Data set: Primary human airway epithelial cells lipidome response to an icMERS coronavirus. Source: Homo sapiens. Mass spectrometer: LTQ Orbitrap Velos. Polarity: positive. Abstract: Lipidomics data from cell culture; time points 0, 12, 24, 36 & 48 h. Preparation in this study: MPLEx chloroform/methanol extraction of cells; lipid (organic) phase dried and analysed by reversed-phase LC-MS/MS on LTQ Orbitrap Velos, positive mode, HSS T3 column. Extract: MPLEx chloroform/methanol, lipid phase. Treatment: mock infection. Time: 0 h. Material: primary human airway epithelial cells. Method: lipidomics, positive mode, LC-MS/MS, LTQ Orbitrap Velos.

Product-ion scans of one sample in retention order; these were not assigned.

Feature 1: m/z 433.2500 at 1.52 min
208.989	61
211.031	100
275.148	54
319.136	122
319.952	71
320.919	999
321.933	165
322.910	513
344.107	49
345.147	99
369.313	52
372.973	48
373.982	60
375.141	55
388.203	45
389.119	50
397.138	70
399.173	45
405.164	51
415.211	415
416.236	366
416.963	45

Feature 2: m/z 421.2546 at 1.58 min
145.189	72
155.159	60
178.127	65
188.802	90
217.234	59
255.281	93
276.232	115
281.261	68
315.163	78
335.264	67
358.700	64
360.311	58
361.107	289
375.441	91
377.181	211
379.812	101
391.034	100
399.840	79
403.281	999
404.200	541
405.083	143
406.306	90

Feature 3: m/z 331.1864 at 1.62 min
112.897	95
123.140	91
170.120	122
177.167	88
180.956	95
209.201	186
211.122	366
227.203	100
229.047	135
236.043	116
237.147	146
253.163	566
271.012	156
280.264	105
285.116	123
286.179	251
287.109	391
289.328	262
295.173	96
303.187	162
313.163	999
314.104	304

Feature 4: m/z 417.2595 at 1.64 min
221.202	201
223.145	138
268.989	93
285.242	188
302.265	90
329.147	137
333.095	92
343.291	172
345.141	119
354.230	209
355.084	300
356.994	394
358.108	157
359.057	98
372.967	301
375.859	117
376.935	112
379.071	122
382.331	89
383.320	110
399.238	999
400.315	351

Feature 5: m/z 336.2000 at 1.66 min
100.860	67
112.950	137
206.153	224
222.078	181
234.118	108
237.088	114
248.204	66
251.140	80
261.302	81
272.280	80
273.259	127
277.107	262
278.095	69
281.139	73
290.217	240
291.114	114
293.291	72
294.983	194
300.994	304
318.347	999
319.262	727
319.976	82

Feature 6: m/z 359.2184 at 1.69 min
123.046	110
225.182	64
239.286	295
251.125	90
255.223	188
256.190	94
263.961	88
273.196	69
275.131	106
285.314	232
288.141	75
297.367	125
299.112	577
313.247	119
316.030	128
317.156	65
318.310	76
324.140	218
327.126	97
328.351	69
341.102	999
342.300	599

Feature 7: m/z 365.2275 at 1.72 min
207.242	65
219.126	69
223.156	73
235.265	86
251.106	71
253.215	79
263.147	110
265.249	121
275.222	66
283.295	99
291.194	65
303.110	105
305.237	97
306.377	85
307.239	162
319.237	138
320.969	185
323.249	82
329.318	162
346.302	136
347.211	999
348.143	347

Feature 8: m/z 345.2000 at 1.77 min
113.906	67
195.029	74
197.059	66
201.225	67
213.042	127
218.945	78
225.040	110
228.913	112
233.136	87
237.253	63
251.196	129
271.213	77
282.083	81
283.140	99
285.143	136
297.207	82
299.027	106
301.069	122
309.113	202
317.094	67
327.133	999
328.074	468

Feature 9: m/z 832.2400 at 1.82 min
106.890	71
149.045	163
181.142	58
205.811	56
221.084	246
225.044	115
239.096	205
281.051	208
285.008	68
299.062	432
355.071	999
359.029	195
415.037	217
420.289	59
429.092	142
449.475	58
488.964	51
501.705	49
568.160	48
589.144	59
793.491	58
813.931	58

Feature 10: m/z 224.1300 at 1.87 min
92.948	39
109.019	55
123.064	85
124.111	40
126.103	86
138.037	78
146.077	73
154.073	62
163.019	155
164.100	159
165.161	239
166.145	37
178.119	325
180.098	181
181.184	65
183.223	397
196.215	79
196.818	73
198.930	101
206.163	999
207.194	130
208.036	108

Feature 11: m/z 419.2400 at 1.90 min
115.081	86
117.080	273
127.129	309
167.139	68
211.117	71
221.149	411
271.241	83
275.221	403
289.018	70
293.259	145
297.213	636
299.212	90
327.342	79
357.208	128
359.130	279
361.363	74
363.350	97
374.349	222
375.087	222
375.818	133
401.247	999
402.196	378

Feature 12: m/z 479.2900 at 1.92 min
171.047	90
289.265	96
311.339	124
323.190	103
349.158	93
357.336	84
375.058	137
381.039	141
387.095	88
405.178	137
417.096	80
419.061	415
419.873	241
421.283	253
433.334	92
434.228	81
435.243	258
436.023	168
461.153	999
462.065	690
463.095	198
470.173	125

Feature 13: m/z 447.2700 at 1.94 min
149.016	21
289.112	205
307.058	107
343.197	40
357.109	32
373.279	24
381.272	21
384.188	27
387.049	80
389.226	31
402.220	21
403.271	30
411.076	31
412.188	28
429.200	175
430.281	116
431.067	999

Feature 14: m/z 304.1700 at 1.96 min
73.077	78
95.050	101
97.035	87
113.035	49
125.934	40
173.929	39
187.172	33
195.782	56
211.266	32
227.123	75
233.134	73
241.048	607
244.171	207
251.138	34
255.128	68
258.189	118
259.265	203
260.031	184
269.196	124
276.282	55
286.174	385
287.183	999

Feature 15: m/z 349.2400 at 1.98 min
99.015	115
149.045	149
169.056	119
202.961	73
219.267	65
233.214	253
235.225	101
247.188	342
253.106	61
261.211	97
265.198	62
275.223	184
287.261	66
289.045	70
291.162	175
305.224	194
307.158	159
313.300	302
314.308	224
319.104	63
331.239	999
332.171	474

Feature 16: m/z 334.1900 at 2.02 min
97.047	269
100.905	159
109.073	253
111.113	110
113.037	185
115.030	134
123.116	118
129.120	98
141.058	127
149.071	92
167.084	217
169.047	319
171.086	213
257.219	111
271.126	208
275.161	164
281.347	100
289.288	83
299.147	239
300.162	102
316.276	545
317.127	999

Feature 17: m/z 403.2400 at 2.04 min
197.179	124
255.104	111
267.252	279
271.079	143
283.283	127
311.223	85
313.131	96
327.165	141
329.284	205
330.726	118
340.300	125
343.068	328
344.207	108
344.986	104
345.975	116
359.220	108
366.359	220
367.321	146
371.119	101
384.244	101
385.092	999
386.057	685

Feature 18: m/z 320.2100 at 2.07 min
157.118	112
159.162	206
161.132	127
203.040	151
209.022	79
215.266	68
219.090	85
232.014	195
233.220	75
256.150	66
256.866	117
259.210	125
260.080	333
261.244	224
274.104	80
275.202	237
276.227	325
277.128	118
278.906	879
285.211	332
302.111	253
303.212	999

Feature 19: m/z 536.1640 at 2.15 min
149.045	457
167.056	163
221.084	76
223.064	91
225.043	36
239.095	69
281.052	486
297.083	21
299.062	999
326.966	28
341.018	65
344.977	192
355.069	21
359.029	160
415.037	431
503.110	30

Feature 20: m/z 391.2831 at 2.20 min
113.067	361
148.970	999
149.848	20
167.113	173
237.070	33
261.177	283
279.160	943
330.969	70
331.996	25
355.325	36
356.189	26
373.259	140
374.176	80

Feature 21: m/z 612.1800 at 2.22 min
149.045	369
167.055	121
221.084	320
222.086	105
223.081	125
239.095	193
241.092	124
281.051	123
283.049	90
285.010	419
286.011	152
287.007	341
299.062	258
300.063	133
301.059	200
346.974	75
355.070	671
356.071	366
357.068	999
402.983	161
417.034	124
420.991	159

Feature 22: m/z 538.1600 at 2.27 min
149.045	801
150.044	82
151.042	211
167.056	214
169.052	69
221.084	120
223.065	82
281.052	412
282.052	144
283.049	486
299.062	941
300.063	438
301.059	999
343.018	76
344.975	94
346.975	272
359.028	85
360.030	68
361.027	196
415.034	127
416.037	120
417.035	776

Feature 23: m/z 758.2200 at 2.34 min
149.045	373
167.055	129
184.071	27
221.085	286
225.043	180
239.096	164
273.019	27
281.052	446
285.008	63
295.102	55
299.062	999
323.350	28
326.972	29
341.018	268
344.976	89
355.071	371
359.029	583
401.945	29
415.037	445
429.090	293
475.005	41
503.107	133

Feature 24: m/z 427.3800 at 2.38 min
101.088	20
111.119	59
129.116	94
141.157	42
185.112	180
203.149	42
267.170	23
269.200	999
270.024	27
287.215	280
295.132	40
297.101	93
315.244	356
353.323	29
364.110	26
367.209	78
381.220	44
409.183	140
410.047	62

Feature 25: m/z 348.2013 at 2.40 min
93.032	47
113.132	197
143.024	42
153.037	52
183.051	40
185.153	49
187.052	59
211.010	46
221.004	42
230.200	88
234.091	69
247.155	69
263.019	41
274.216	52
285.066	181
286.088	105
288.186	38
313.130	575
316.263	45
330.131	316
331.146	999
332.116	44

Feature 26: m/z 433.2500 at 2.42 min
98.984	999
193.099	27
208.953	232
210.950	308
212.947	35
320.918	38
322.917	28

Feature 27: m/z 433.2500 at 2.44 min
99.099	50
209.008	81
210.941	120
311.232	50
313.072	47
318.961	240
320.891	999
321.989	100
322.840	920
333.264	67
335.771	56
345.101	155
352.926	80
370.213	49
373.101	46
373.924	55
375.222	50
392.778	51
398.268	80
409.740	64
415.165	271
416.265	380

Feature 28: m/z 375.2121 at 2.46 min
137.126	256
182.867	112
202.251	100
206.257	126
230.092	169
263.040	128
265.029	144
276.965	262
277.892	190
285.355	104
287.112	90
292.160	94
294.945	235
315.139	158
317.156	170
319.250	102
330.200	348
333.844	450
339.153	184
357.152	999
358.202	495
359.077	220

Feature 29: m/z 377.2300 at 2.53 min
207.020	38
247.238	44
261.143	64
266.790	26
277.059	29
278.993	216
289.199	35
293.247	28
296.889	34
297.813	99
305.937	42
308.278	43
315.271	28
317.195	194
331.118	55
332.335	42
335.271	27
336.755	37
349.272	45
359.009	999
360.187	110
361.013	41

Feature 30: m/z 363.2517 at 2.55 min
99.060	484
149.135	187
155.114	31
179.191	41
243.179	41
247.090	999
255.169	44
261.170	54
265.185	275
275.230	33
281.054	59
283.215	48
287.083	43
302.199	34
303.308	46
306.943	53
313.232	29
317.395	83
327.394	67
328.266	62
345.215	438
346.272	165
